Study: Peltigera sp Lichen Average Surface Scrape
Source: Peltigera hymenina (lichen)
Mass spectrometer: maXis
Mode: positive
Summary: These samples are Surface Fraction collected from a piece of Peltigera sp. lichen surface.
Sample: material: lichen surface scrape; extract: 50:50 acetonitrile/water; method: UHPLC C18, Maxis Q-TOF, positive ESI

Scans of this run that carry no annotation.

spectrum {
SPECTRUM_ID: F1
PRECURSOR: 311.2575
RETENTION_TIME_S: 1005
Product m/z  int
123.1168     4
156.9870     6
162.9808     4
173.0888     4
201.0620     4
215.1170     4
221.8450     4
258.0964     4
263.8227     4
271.3302     3
279.0528     4
282.0565     4
285.2813     4
285.7387     4
292.7047     3
309.1286     9
309.2032     45
311.2544     100
}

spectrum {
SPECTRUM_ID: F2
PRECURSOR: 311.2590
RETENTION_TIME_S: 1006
Product m/z  int
111.0373     4
204.7850     4
205.1754     6
212.7507     6
227.9102     5
228.1507     4
239.1757     4
258.0361     5
268.1892     4
269.2823     4
286.0354     4
294.2156     5
295.1039     4
306.1673     4
309.1310     8
309.1628     6
309.2025     69
311.2549     100
}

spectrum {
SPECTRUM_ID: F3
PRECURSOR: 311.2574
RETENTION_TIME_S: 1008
Product m/z  int
109.0624     3
109.1117     3
152.9803     3
155.9213     3
159.1564     4
173.0829     3
175.8380     3
221.7797     3
238.8766     4
251.2925     3
270.2132     3
290.8821     3
292.1939     3
308.3017     3
309.1232     4
309.2064     47
309.2794     3
311.2541     100
}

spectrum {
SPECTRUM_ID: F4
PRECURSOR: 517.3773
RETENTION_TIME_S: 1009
Product m/z  int
235.1228     8
267.1722     9
281.0540     8
317.2099     9
346.2841     8
362.9202     8
382.3636     9
442.2672     13
450.0277     8
455.3083     8
477.2993     9
481.8148     8
482.7983     9
514.2937     9
514.4291     8
515.3309     15
515.3737     10
517.3707     100
}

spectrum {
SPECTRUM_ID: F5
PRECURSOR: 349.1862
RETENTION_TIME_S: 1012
Product m/z  int
95.0864      3
130.0581     5
149.0255     5
155.0254     3
199.1670     4
216.1339     3
217.1446     3
241.7491     3
254.2385     3
270.8123     3
309.2006     11
310.2090     6
331.2946     3
334.9163     4
335.0037     5
349.1819     100
}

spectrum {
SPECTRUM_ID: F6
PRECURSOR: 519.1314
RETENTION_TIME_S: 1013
Product m/z  int
141.1200     7
157.1914     6
173.0195     31
185.9993     7
187.0368     100
187.1083     8
188.0402     6
205.0443     30
229.0438     7
239.0243     8
311.8907     7
337.0673     21
338.0818     13
359.3502     6
367.2752     7
374.0923     6
516.3593     6
517.3724     16
}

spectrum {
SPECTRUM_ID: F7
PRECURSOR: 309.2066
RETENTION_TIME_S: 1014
Product m/z  int
149.0230     4
151.0406     6
165.0558     5
166.0568     5
181.0836     3
191.0004     6
206.0023     2
215.8968     3
221.1464     3
222.1531     3
235.9874     3
241.0253     3
258.7935     3
267.9602     3
268.0514     3
268.9744     3
307.1619     4
309.2022     100
}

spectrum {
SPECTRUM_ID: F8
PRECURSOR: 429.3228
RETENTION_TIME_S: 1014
Product m/z  int
107.0857     27
131.9556     26
177.0910     28
215.7535     30
217.1925     30
226.9550     28
234.0225     28
240.9604     30
301.1789     32
303.1925     28
303.7404     27
326.9721     43
331.9576     35
339.2242     30
363.7513     30
386.2225     28
409.3014     28
427.3188     100
}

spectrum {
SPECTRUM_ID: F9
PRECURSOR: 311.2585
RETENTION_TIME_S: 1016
Product m/z  int
97.8546      14
153.0642     15
165.0536     27
173.0648     13
189.1234     12
227.1174     12
231.1394     11
237.0930     12
244.9910     20
300.1235     11
309.1297     12
309.1998     100
}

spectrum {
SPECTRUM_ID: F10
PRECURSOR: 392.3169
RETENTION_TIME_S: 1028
Product m/z  int
102.0166     13
150.0915     12
164.1030     10
165.1091     11
185.0016     10
192.0823     12
208.1274     12
221.1707     20
222.1809     17
236.1636     11
250.1746     18
260.1143     10
276.1934     11
291.2035     14
309.2177     10
352.7662     11
374.2986     15
392.3111     100
}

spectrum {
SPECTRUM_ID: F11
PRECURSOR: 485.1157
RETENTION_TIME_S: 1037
Product m/z  int
158.9620     2
177.1075     2
196.1315     2
200.1321     3
200.9438     2
252.1520     2
312.2606     3
351.1633     2
389.1669     2
456.7338     2
473.3609     2
481.0436     2
482.2621     4
482.3000     2
482.4414     2
482.8033     4
483.3709     2
485.1136     100
}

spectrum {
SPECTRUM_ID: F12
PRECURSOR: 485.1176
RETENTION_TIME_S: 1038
Product m/z  int
265.9706     1
269.1906     1
300.2271     1
314.7379     1
333.2798     1
334.8258     1
353.7061     1
374.1930     1
377.1171     1
378.7228     1
404.2060     1
452.2951     1
479.1636     1
482.2913     3
482.4365     2
483.3774     1
483.4822     1
485.1128     100
}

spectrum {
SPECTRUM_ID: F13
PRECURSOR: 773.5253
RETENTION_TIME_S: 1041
Product m/z  int
127.1134     2
226.9454     4
243.9432     2
259.1602     2
297.2867     2
311.2533     3
312.2540     2
373.1054     3
430.9108     2
495.2933     17
496.2849     4
498.9104     3
519.2905     8
520.2975     4
694.9671     2
702.8809     2
771.4946     2
773.5195     100
}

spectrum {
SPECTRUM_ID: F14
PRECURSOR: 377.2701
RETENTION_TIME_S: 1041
Product m/z  int
127.1089     9
129.0732     10
146.1008     9
157.0999     11
159.1228     10
160.1229     12
201.1673     10
217.0343     10
237.1552     9
239.1086     11
253.0416     12
259.2499     10
336.0700     9
337.1801     11
358.9069     10
375.2422     12
375.3070     21
377.2669     100
}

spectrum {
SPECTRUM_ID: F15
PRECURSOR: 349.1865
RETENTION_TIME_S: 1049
Product m/z  int
95.0841      3
107.0857     3
109.1096     3
123.1167     3
124.1080     3
141.1483     4
153.1206     4
153.1378     3
175.1918     3
179.1418     3
209.1481     4
217.1914     4
251.2055     3
305.7487     4
317.2917     3
330.8056     4
335.2942     21
349.1820     100
}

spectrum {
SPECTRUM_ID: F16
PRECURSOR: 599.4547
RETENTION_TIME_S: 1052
Product m/z  int
52.9914      3
185.0422     3
210.0816     3
226.9474     6
301.2099     3
426.4019     3
448.2015     4
497.5912     4
505.8073     3
531.8734     3
552.8327     4
568.9770     4
596.3716     4
596.4280     3
596.6808     4
596.9518     6
597.4444     4
599.4481     100
}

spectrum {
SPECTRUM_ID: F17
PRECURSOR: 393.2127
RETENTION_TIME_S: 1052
Product m/z  int
140.0838     6
147.0059     7
149.0213     13
158.9680     7
206.1937     7
207.1924     8
225.0728     6
284.2028     11
285.1766     7
300.8715     6
310.9842     7
316.0625     6
323.1933     6
363.3793     6
373.0225     7
376.3087     7
390.2854     7
393.2069     100
}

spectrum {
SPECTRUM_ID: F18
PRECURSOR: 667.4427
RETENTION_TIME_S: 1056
Product m/z  int
133.1034     5
228.9530     5
505.4622     4
599.4473     100
600.4512     47
600.7516     5
601.4534     20
602.1868     4
609.2258     4
618.4173     4
621.4282     14
622.4235     9
622.9048     4
624.4208     4
663.3963     7
664.4550     10
665.4122     7
667.4502     6
}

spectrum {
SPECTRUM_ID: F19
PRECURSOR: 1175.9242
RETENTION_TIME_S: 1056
Product m/z  int
220.0752     2
244.9653     2
286.0543     2
403.1448     3
420.8671     4
430.9091     3
521.3588     3
524.5176     3
524.7911     2
571.0911     2
595.7910     2
598.4735     3
599.4470     100
600.3860     2
600.4506     41
601.4584     10
602.4500     3
1093.5680    2
}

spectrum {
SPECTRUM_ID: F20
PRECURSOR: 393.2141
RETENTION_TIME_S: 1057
Product m/z  int
164.9888     4
197.1326     6
214.1163     5
222.1351     4
256.9554     5
267.1688     4
279.1418     6
317.2062     6
320.0947     5
348.6546     4
349.1677     5
361.2952     7
375.3184     8
378.2103     5
390.9420     5
391.2110     6
391.2632     4
393.2094     100
}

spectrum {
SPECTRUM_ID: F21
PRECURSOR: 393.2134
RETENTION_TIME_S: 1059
Product m/z  int
111.9911     7
125.1301     8
149.0233     8
158.9580     6
172.1179     9
174.0714     8
180.0914     8
212.8690     6
251.7911     10
284.0854     7
329.7457     9
335.2549     6
345.2111     7
349.1979     7
366.2457     8
375.2988     10
384.8782     9
393.2086     100
}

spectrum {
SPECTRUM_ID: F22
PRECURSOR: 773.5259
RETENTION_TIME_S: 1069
Product m/z  int
188.9041     8
221.2227     6
226.9528     23
237.2261     6
294.9301     6
362.9226     9
430.9216     7
495.2864     11
497.3050     9
498.9062     10
498.9510     8
519.2924     11
520.3013     7
566.8739     8
605.8858     6
771.4920     8
771.5301     11
773.5146     100
}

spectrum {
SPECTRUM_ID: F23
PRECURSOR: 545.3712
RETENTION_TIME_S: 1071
Product m/z  int
147.1146     8
227.2489     9
270.9792     6
286.9576     7
303.1753     7
309.0009     7
331.9904     8
338.8689     7
391.8712     7
394.3303     7
428.3978     7
477.9652     8
481.2430     8
499.3533     7
511.1124     10
511.3191     8
529.4987     6
545.3645     100
}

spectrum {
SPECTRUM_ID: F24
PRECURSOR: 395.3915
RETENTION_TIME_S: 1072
Product m/z  int
111.0766     6
139.1054     6
149.1346     6
160.0915     7
173.0014     6
209.1795     6
233.0884     5
312.1292     5
317.3267     5
329.2379     7
356.7847     8
359.3722     6
363.0489     5
377.3703     8
379.3152     7
393.2083     100
393.2932     5
}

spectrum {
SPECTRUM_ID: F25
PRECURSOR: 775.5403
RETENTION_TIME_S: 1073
Product m/z  int
226.9217     26
226.9472     41
296.9141     25
300.2053     26
317.1636     27
395.2037     25
430.9303     26
495.2875     31
497.3024     100
519.3006     43
597.4260     36
623.9732     29
640.1252     29
702.2535     25
726.1835     28
726.4678     26
772.6934     25
773.5162     89
}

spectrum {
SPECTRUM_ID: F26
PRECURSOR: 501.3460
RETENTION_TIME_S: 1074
Product m/z  int
117.9750     10
123.9639     14
133.0944     13
158.9605     9
184.8933     11
185.1857     9
226.9516     26
236.1465     10
344.1727     8
358.7804     9
362.9356     10
367.1872     9
388.9145     10
443.4235     12
466.2930     9
498.6041     12
499.3679     13
501.3401     100
}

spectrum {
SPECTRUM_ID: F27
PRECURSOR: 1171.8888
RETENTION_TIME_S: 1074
Product m/z  int
129.9830     4
217.1063     5
226.9423     5
270.9759     4
518.1741     4
597.3392     4
597.4312     100
597.8046     4
598.4299     40
598.8108     4
599.4369     11
599.5237     4
601.4648     4
611.9413     4
613.3995     5
776.5221     4
948.4799     4
1057.7723    4
}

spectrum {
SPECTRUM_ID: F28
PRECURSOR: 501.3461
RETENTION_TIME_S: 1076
Product m/z  int
118.8893     9
158.9619     8
167.9372     9
173.0782     8
185.8937     7
226.9498     25
227.9549     8
257.1508     9
265.9639     10
286.8198     8
294.9403     13
316.9165     8
320.8617     9
441.2935     9
461.4498     8
466.2422     7
493.4054     7
501.3400     100
}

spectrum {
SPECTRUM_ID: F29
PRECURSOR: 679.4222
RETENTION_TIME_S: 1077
Product m/z  int
142.0270     4
158.9591     4
181.0463     4
201.0534     4
203.0508     5
249.0950     4
353.7766     4
429.2758     4
430.9146     5
441.1341     4
486.0976     4
495.2679     6
551.3647     4
559.5173     5
583.0355     4
676.5446     4
677.4214     6
679.4171     100
}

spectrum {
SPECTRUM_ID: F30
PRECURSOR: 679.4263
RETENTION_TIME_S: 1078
Product m/z  int
149.1320     22
155.1786     28
170.1075     32
175.0729     23
200.9540     31
226.9468     23
297.1333     23
401.2124     23
406.2314     29
435.1711     24
443.8710     23
455.3075     22
467.6553     27
526.1090     22
534.1653     22
676.3752     27
676.5425     37
677.4305     100
}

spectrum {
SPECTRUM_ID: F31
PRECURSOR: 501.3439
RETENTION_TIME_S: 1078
Product m/z  int
124.1210     50
170.9965     44
178.9576     49
184.8834     38
187.0262     41
231.0899     44
323.3000     42
362.9284     37
363.9213     38
425.3742     40
435.1647     44
437.2328     77
454.8192     37
461.4949     48
463.2025     47
467.2852     43
498.2697     48
499.3581     100
}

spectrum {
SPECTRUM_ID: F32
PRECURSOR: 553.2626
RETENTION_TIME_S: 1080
Product m/z  int
125.0963     8
186.9662     8
199.0736     7
199.1157     7
285.1187     6
299.1942     22
302.1010     6
331.3369     6
363.8603     7
419.1898     7
425.1400     6
469.8829     6
500.8495     8
509.3619     7
536.0988     6
551.3654     9
551.5979     9
553.2556     100
}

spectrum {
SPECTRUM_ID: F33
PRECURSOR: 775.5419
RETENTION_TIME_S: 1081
Product m/z  int
121.0996     24
171.0643     23
185.0392     25
226.9486     23
227.9612     27
239.2363     24
299.1933     35
311.2611     22
430.9136     23
442.8613     25
497.3078     100
498.3065     25
503.1468     23
519.2856     72
605.5564     25
634.0964     26
772.6986     30
773.5110     58
}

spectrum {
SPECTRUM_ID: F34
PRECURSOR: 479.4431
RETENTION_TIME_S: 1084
Product m/z  int
196.1249     6
201.0755     5
217.1069     5
225.1381     12
227.1525     5
315.1250     5
321.3250     7
421.3602     8
423.3667     7
441.3018     7
445.2704     8
461.4260     24
462.4265     9
476.3049     5
477.2606     8
477.3323     5
477.4588     5
479.4363     100
}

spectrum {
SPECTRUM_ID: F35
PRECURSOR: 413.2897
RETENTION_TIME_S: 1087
Product m/z  int
95.9205      8
104.0675     9
131.0833     8
155.0868     11
158.9651     8
159.1182     8
211.1585     9
220.2137     9
267.1586     9
310.8992     9
349.1780     9
351.2343     8
353.2589     10
359.1905     9
371.1661     13
411.2530     13
411.3189     10
413.2856     100
}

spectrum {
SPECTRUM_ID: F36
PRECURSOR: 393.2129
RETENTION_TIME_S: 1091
Product m/z  int
92.0315      3
137.1273     4
154.0016     3
155.1399     3
229.0928     3
236.1594     5
264.1887     3
265.2477     3
269.1877     3
274.0391     3
290.7914     3
323.2663     3
325.2134     15
337.1816     3
377.3844     3
391.3101     4
391.3495     3
393.2101     100
}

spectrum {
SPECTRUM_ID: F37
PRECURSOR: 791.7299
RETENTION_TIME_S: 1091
Product m/z  int
226.9626     9
241.0510     6
357.2604     6
362.9332     6
389.1869     6
419.3150     6
433.9208     8
469.9164     7
481.4457     6
493.0485     8
529.3128     7
537.2321     7
539.4256     8
591.0086     6
639.6804     6
765.0317     7
780.0899     6
791.7274     100
}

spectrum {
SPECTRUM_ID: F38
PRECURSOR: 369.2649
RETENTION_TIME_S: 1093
Product m/z  int
189.1591     8
280.9049     7
305.2521     9
311.1537     6
325.2251     11
326.2178     10
346.9005     7
355.0678     8
357.2713     10
367.2512     7
367.2798     9
369.2609     100
}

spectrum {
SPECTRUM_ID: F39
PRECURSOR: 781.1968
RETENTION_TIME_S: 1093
Product m/z  int
146.9846     11
147.0281     11
184.0709     41
226.9532     16
244.9290     11
302.2204     9
326.9803     12
331.0056     11
452.7780     9
649.3307     10
696.5402     11
697.5859     10
727.6596     13
777.5323     9
777.9116     9
778.5137     11
779.5102     100
781.1853     49
}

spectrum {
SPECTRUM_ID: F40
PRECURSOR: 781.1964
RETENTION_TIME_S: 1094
Product m/z  int
184.0708     19
226.9526     14
265.9634     6
294.9456     6
325.2091     8
361.2577     6
363.2693     7
426.2869     6
444.8705     6
446.9004     6
455.3103     6
497.2893     6
501.3855     6
503.4690     6
651.6840     6
727.6793     8
728.6783     6
779.5117     100
}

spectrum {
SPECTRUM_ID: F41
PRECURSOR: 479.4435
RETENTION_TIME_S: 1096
Product m/z  int
171.1230     9
183.0939     9
211.1924     9
225.1401     15
321.3279     19
322.3238     9
344.2194     9
349.1928     10
412.2384     9
421.3537     9
422.3622     18
433.8143     9
441.7642     9
461.3667     9
461.4302     26
462.4316     13
477.2855     9
479.4387     100
}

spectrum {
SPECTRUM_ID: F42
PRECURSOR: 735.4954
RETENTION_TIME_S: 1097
Product m/z  int
161.1222     6
249.7665     8
270.2054     6
281.0465     7
333.1727     7
348.1824     7
429.3121     8
455.3213     6
456.3548     6
474.3767     9
487.3439     8
498.3682     7
553.3851     7
651.4254     8
732.7159     11
732.9360     6
733.4788     12
735.4923     100
}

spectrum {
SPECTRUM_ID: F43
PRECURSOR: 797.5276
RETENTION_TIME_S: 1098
Product m/z  int
120.8680     7
127.0378     5
129.9788     6
131.0862     6
135.1160     7
163.9402     6
226.9475     12
320.8668     6
415.3580     6
430.9441     6
454.0109     6
492.8310     6
519.2911     34
520.2866     7
792.7670     8
793.7248     14
794.7224     25
797.5157     100
}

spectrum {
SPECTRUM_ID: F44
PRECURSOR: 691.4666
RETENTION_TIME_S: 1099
Product m/z  int
158.9689     12
199.0942     10
207.1012     10
216.9250     12
284.9925     13
294.2016     10
336.3133     9
351.2397     9
362.9212     10
439.3432     12
503.8453     9
521.4651     10
671.6248     14
673.6456     13
688.6251     9
689.4087     10
689.5553     12
691.4615     100
}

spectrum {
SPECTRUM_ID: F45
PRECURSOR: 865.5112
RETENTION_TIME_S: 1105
Product m/z  int
115.0357     10
158.9648     11
194.9944     10
226.9484     19
376.3174     16
430.8339     11
451.3433     10
458.1649     11
519.2872     17
521.2980     13
613.4565     13
762.2751     11
797.5142     100
797.6091     11
798.5135     32
799.5137     17
812.6755     10
820.5010     10
}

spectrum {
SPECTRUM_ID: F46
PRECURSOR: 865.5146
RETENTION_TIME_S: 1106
Product m/z  int
158.9595     9
174.9281     9
362.9273     10
410.0715     10
451.3397     8
452.5047     8
519.2837     17
520.2974     12
521.2811     9
763.3215     10
797.5158     100
798.5214     47
799.5270     9
820.5065     10
821.5140     10
861.7178     11
862.7480     16
863.7589     17
}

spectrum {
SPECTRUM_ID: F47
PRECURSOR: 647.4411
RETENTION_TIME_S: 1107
Product m/z  int
136.0105     5
200.9563     5
203.0651     5
217.1043     6
243.9453     6
273.0575     6
323.1260     5
362.9251     5
376.3218     6
442.8680     5
449.2142     5
493.4452     5
567.4315     6
630.5100     5
631.5800     6
644.6116     5
645.4984     8
647.4338     100
}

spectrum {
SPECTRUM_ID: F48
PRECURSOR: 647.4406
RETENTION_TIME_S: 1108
Product m/z  int
158.9648     4
184.0802     4
200.0110     4
217.1023     5
222.1420     4
226.9502     10
236.9768     3
314.2192     4
349.2585     4
362.9177     5
367.3142     4
376.3136     8
463.3336     4
509.2572     3
532.8534     4
629.5860     5
643.4589     4
647.4343     100
}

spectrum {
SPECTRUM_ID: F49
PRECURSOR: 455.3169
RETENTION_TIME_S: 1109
Product m/z  int
158.9585     9
173.0833     9
252.8826     8
267.1179     10
268.1272     10
372.7585     10
384.8560     9
391.2665     9
416.3731     8
437.4059     10
452.3928     10
452.4309     8
453.2398     8
453.2780     17
455.3105     100
}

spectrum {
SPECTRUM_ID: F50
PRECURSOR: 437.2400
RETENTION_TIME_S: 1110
Product m/z  int
108.9269     9
153.0895     9
184.8857     10
199.1505     9
227.9551     9
286.1092     10
319.3054     9
339.3400     18
357.3528     10
358.3549     18
370.9697     10
371.1537     9
394.3154     9
402.7068     10
418.3856     11
422.3766     9
435.3018     9
437.2342     100
}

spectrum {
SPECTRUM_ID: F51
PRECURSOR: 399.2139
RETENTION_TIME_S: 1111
Product m/z  int
117.9061     2
122.0623     2
150.1260     2
170.9296     2
192.9996     2
265.9604     4
292.0241     2
299.1627     3
300.2924     2
305.8850     2
310.3008     2
329.2328     3
332.0961     2
357.1525     3
361.9132     2
397.2914     5
397.3186     5
399.2095     100
}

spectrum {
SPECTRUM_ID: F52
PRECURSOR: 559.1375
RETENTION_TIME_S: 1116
Product m/z  int
167.0360     4
193.8636     4
252.8763     5
253.9948     4
341.9214     4
357.0683     5
372.1018     4
449.3922     4
454.0029     4
468.9242     5
496.5146     5
511.6090     4
533.7773     4
541.4611     4
543.3152     5
553.2372     4
557.3787     6
559.1333     100
}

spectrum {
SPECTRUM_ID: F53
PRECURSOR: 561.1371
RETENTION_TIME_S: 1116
Product m/z  int
101.1263     3
159.0438     3
207.7923     4
226.9587     4
279.7953     3
312.1763     4
390.2790     4
477.2620     4
511.1949     4
526.3174     3
543.4452     4
552.1049     3
557.0733     3
557.1719     3
559.1318     100
559.3848     75
559.4865     5
561.1292     47
}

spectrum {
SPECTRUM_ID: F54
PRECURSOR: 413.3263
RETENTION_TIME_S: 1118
Product m/z  int
116.0826     9
122.0547     10
184.8854     6
218.8258     8
228.2676     8
241.8175     6
266.9549     6
293.3283     10
311.2306     7
347.2857     7
349.1883     13
371.1605     16
372.1742     7
383.9736     8
410.3271     6
411.1863     8
411.2794     8
413.3224     100
}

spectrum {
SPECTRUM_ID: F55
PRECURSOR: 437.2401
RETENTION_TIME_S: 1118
Product m/z  int
170.9660     9
200.9605     9
228.9296     9
230.9881     9
298.2747     8
300.0131     8
301.2907     11
305.1614     8
321.3175     8
337.1533     9
357.3513     13
358.3553     8
371.1588     24
422.8265     9
428.8559     8
430.3286     10
433.8204     8
437.2352     100
}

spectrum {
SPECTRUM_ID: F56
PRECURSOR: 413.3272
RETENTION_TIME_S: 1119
Product m/z  int
147.9802     55
148.0771     55
157.0966     60
177.1098     56
221.1192     63
255.1375     61
277.1707     53
278.2022     56
323.1759     61
330.1618     67
334.9966     59
347.7937     68
349.1773     100
358.4114     60
392.3530     61
401.3773     63
410.2776     65
411.3280     56
}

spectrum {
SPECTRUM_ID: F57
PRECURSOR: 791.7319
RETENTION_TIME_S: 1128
Product m/z  int
84.9811      4
165.0483     5
206.1559     7
220.1638     6
221.1715     9
226.9492     8
236.1613     5
249.1669     4
250.1756     5
266.1719     6
362.9292     6
379.3070     4
381.2946     4
407.2933     5
408.3075     13
409.3141     5
488.0140     4
791.7245     100
}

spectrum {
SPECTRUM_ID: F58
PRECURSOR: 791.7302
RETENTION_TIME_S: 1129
Product m/z  int
157.0466     2
158.9613     6
226.9483     6
257.3036     3
275.0241     2
359.2745     3
364.1082     2
486.2026     3
529.4024     3
530.2178     3
578.5646     3
650.0695     2
715.8378     2
762.5589     3
770.8476     3
787.5479     3
788.6824     3
791.7212     100
}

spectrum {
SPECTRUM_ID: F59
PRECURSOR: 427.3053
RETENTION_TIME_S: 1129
Product m/z  int
120.0813     57
158.9629     67
183.0038     55
202.8238     47
226.9507     100
253.1256     44
294.9269     62
324.3359     49
357.1349     46
362.9129     48
362.9432     43
374.2961     41
382.2860     51
385.1750     41
406.3487     40
407.3965     46
424.7720     44
425.3715     49
}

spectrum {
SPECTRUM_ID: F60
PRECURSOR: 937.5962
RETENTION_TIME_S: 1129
Product m/z  int
121.0998     33
158.9618     38
175.0391     36
193.9738     34
200.9489     61
226.9482     100
318.1537     33
478.1610     36
516.3317     32
534.2218     36
657.3196     38
658.3591     40
683.3428     41
702.8717     46
703.8482     32
735.5900     32
830.5988     32
920.4144     39
}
